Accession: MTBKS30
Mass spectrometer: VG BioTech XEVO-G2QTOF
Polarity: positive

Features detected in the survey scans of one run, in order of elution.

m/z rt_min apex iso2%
536.169 12.57 4.1e2 -
557.092 12.58 5.5e2 -
130.159 12.58 8.4e2 -
207.158 12.58 4.0e2 -
236.965 12.58 3.9e2 -
367.189 12.58 3.6e2 -
251.182 12.58 3.8e2 -
351.192 12.58 4.4e2 -
289.139 12.59 4.6e2 -
89.506 12.59 4.9e2 -
111.020 12.60 5.2e2 -
236.962 12.60 4.8e2 -
110.521 12.60 4.8e2 -
365.176 12.60 3.5e2 -
183.988 12.61 4.0e2 -
349.180 12.62 4.6e2 -
289.139 12.62 5.4e2 -
219.972 12.62 4.6e2 -
240.160 12.62 4.2e2 -
112.087 12.63 7.0e2 -
365.170 12.63 4.2e2 -
289.141 12.63 5.4e2 -
236.146 12.63 4.4e2 -
182.190 12.64 4.0e2 -
254.154 12.65 6.6e2 -
245.114 12.65 9.5e2 -
219.970 12.65 5.3e2 -
251.185 12.65 3.6e2 -
234.963 12.66 6.2e2 -
111.091 12.66 3.8e2 -
104.107 12.67 9.0e2 -
236.963 12.67 5.7e2 -
207.159 12.67 3.9e2 -
234.970 12.68 4.2e2 -
240.158 12.68 4.3e2 -
349.175 12.69 3.8e2 -
273.167 12.69 3.6e2 -
111.092 12.70 3.6e2 -
234.963 12.71 4.9e2 -
112.086 12.71 3.9e2 -
351.191 12.71 3.4e2 -
349.178 12.72 4.5e2 -
335.199 12.73 4.1e2 -
183.987 12.73 4.5e2 -
236.142 12.73 4.1e2 -
289.142 12.73 5.6e2 -
219.974 12.73 5.5e2 -
219.972 12.73 7.2e2 -
254.153 12.74 4.5e2 -
180.990 12.74 3.8e2 -
289.140 12.75 7.9e2 -
171.149 12.75 6.3e2 -
335.195 12.75 3.8e2 -
236.964 12.76 5.6e2 -
124.086 12.76 7.7e2 -
153.136 12.76 4.1e2 -
391.039 12.77 5.6e2 -
392.040 12.77 6.5e2 -
286.906 12.77 6.1e2 -
169.045 12.77 4.4e2 -
249.122 12.77 3.7e2 -
251.139 12.77 1.0e3 -
409.177 12.77 6.8e2 -
284.906 12.77 5.8e2 -
190.978 12.77 5.5e2 -
121.064 12.77 5.4e2 -
125.971 12.77 5.2e2 -
182.024 12.77 5.2e2 -
335.115 12.77 4.7e2 -
132.139 12.77 4.3e2 -
180.989 12.78 6.0e2 -
116.070 12.78 5.1e2 -
249.045 12.78 4.8e2 -
372.221 12.78 4.8e2 -
397.042 12.78 3.9e2 -
455.126 12.78 3.8e2 -
225.988 12.78 3.5e2 -
110.521 12.78 8.0e2 -
183.985 12.78 6.5e2 -
382.923 12.78 6.4e2 -
109.022 12.78 5.3e2 -
221.994 12.78 5.0e2 -
138.995 12.78 4.0e2 -
180.992 12.78 3.7e2 -
95.043 12.78 3.5e2 -
138.055 12.78 8.7e2 -
449.107 12.78 6.9e2 -
341.908 12.78 5.1e2 -
200.023 12.78 5.5e2 -
154.987 12.78 4.1e2 -
203.563 12.78 8.1e2 -
127.039 12.78 6.8e2 -
220.539 12.78 6.5e2 -
278.017 12.78 4.7e2 -
353.086 12.78 4.6e2 -
336.919 12.78 4.2e2 -
183.989 12.78 3.7e2 -
137.964 12.79 8.1e2 -
304.894 12.79 4.4e2 -
161.022 12.79 4.0e2 -
648.213 12.79 3.8e2 -
302.899 12.79 9.8e2 -
183.963 12.79 6.2e2 -
314.904 12.79 3.8e2 -
160.025 12.79 8.6e2 -
343.924 12.79 8.1e2 -
257.939 12.79 6.2e2 -
94.546 12.79 5.8e2 -
236.992 12.79 4.3e2 -
282.995 12.79 4.1e2 -
334.916 12.79 4.7e2 -
73.532 12.79 4.5e2 -
202.998 12.79 4.1e2 -
226.010 12.79 4.1e2 -
263.895 12.79 4.0e2 -
273.895 12.79 3.6e2 -
153.994 12.79 3.5e2 -
99.512 12.79 8.5e2 -
153.959 12.79 7.2e2 -
332.917 12.79 6.1e2 -
125.968 12.79 5.4e2 -
295.882 12.79 4.8e2 -
98.961 12.79 4.5e2 -
313.899 12.79 4.5e2 -
283.000 12.79 3.7e2 -
114.016 12.80 9.9e2 -
92.502 12.80 7.1e2 -
125.972 12.80 5.3e2 -
143.980 12.80 7.6e2 -
182.021 12.80 4.6e2 -
91.007 12.80 9.5e2 -
180.007 12.80 5.9e2 -
117.959 12.80 5.4e2 -
99.971 12.80 4.7e2 -
125.988 12.80 4.5e2 -
174.957 12.80 7.8e2 -
284.912 12.80 7.4e2 -
99.968 12.80 6.0e2 -
102.033 12.80 6.0e2 -
291.974 12.80 4.4e2 -
100.509 12.80 4.0e2 -
132.531 12.80 7.5e2 -
196.995 12.80 4.5e2 -
160.982 12.80 3.9e2 -
289.981 12.80 9.9e2 -
154.966 12.80 9.6e2 -
143.982 12.80 8.9e2 -
176.953 12.80 5.4e2 -
92.004 12.80 5.1e2 -
180.003 12.80 4.7e2 -
203.972 12.80 4.1e2 -
167.011 12.81 5.6e2 -
176.950 12.81 4.9e2 -
138.979 12.81 4.5e2 -
113.518 12.81 3.8e2 -
89.007 12.81 3.6e2 -
125.985 12.81 4.7e2 -
92.007 12.82 3.6e2 -
158.001 12.83 5.3e2 -
128.949 12.83 5.5e2 -
258.912 12.83 3.8e2 -
143.982 12.83 3.9e2 -
158.000 12.84 6.3e2 -
169.972 12.84 5.1e2 -
154.964 12.84 5.5e2 -
284.911 12.84 4.8e2 -
160.984 12.84 3.5e2 -
256.918 12.85 6.4e2 -
137.962 12.85 3.6e2 -
256.914 12.86 5.7e2 -
130.007 12.86 5.7e2 -
140.950 12.87 6.0e2 -
224.990 12.87 4.1e2 -
313.904 12.87 3.5e2 -
149.987 12.88 9.1e2 -
181.984 12.88 3.6e2 -
130.009 12.88 6.8e2 -
141.957 12.88 5.6e2 -
143.040 12.88 4.6e2 -
125.964 12.88 4.5e2 -
130.007 12.88 9.1e2 -
127.971 12.88 3.9e2 -
193.006 12.88 3.6e2 -
174.956 12.89 9.1e2 -
176.952 12.89 5.4e2 -
172.956 12.90 7.3e2 -
256.914 12.91 9.6e2 -
258.885 12.91 3.8e2 -
202.951 12.91 3.7e2 -
249.913 12.91 5.6e2 -
113.962 12.91 4.1e2 -
161.980 12.91 3.6e2 -
229.928 12.91 3.7e2 -
284.911 12.92 6.3e2 -
160.983 12.92 4.7e2 -
258.911 12.92 5.4e2 -
354.840 12.92 4.9e2 68
249.910 12.93 4.6e2 -
141.982 12.93 4.5e2 -
258.886 12.93 4.3e2 -
